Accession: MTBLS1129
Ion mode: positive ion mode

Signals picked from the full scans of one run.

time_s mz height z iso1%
264 246.151 1.8e4 - -
265 216.098 5.0e3 - -
267 255.942 1.1e4 - -
267 272.933 6.7e3 - -
269 522.280 2.4e4 1 29
269 332.118 7.2e3 2 34
269 320.612 4.8e3 - -
269 272.132 4.8e3 - -
269 126.994 4.3e3 - -
270 599.283 4.5e3 - -
270 613.298 6.1e3 - -
271 241.980 2.3e4 - -
271 487.133 1.8e4 - -
271 198.939 1.4e4 1 15
271 318.877 1.3e4 - -
271 188.920 1.2e4 - -
271 231.907 9.8e3 - -
271 316.048 9.8e3 - -
271 151.034 9.1e3 - -
271 273.953 7.5e3 - -
271 229.140 4.8e3 - -
271 259.989 4.0e3 - -
271 90.526 4.4e3 - -
272 255.945 1.1e4 - -
272 181.122 4.1e3 - -
272 583.254 5.1e3 1 40
273 618.384 5.1e3 1 34
273 272.936 7.5e3 - -
273 177.951 5.1e3 - -
274 218.151 4.7e3 - -
274 557.220 1.1e4 1 26
275 612.291 1.8e4 - -
275 635.280 1.5e4 1 36
275 520.244 4.0e3 - -
275 482.292 1.3e4 - -
275 332.118 1.1e4 2 37
275 432.308 5.8e3 1 27
275 606.235 5.3e3 1 35
275 472.305 4.9e3 - -
275 320.610 4.9e3 - -
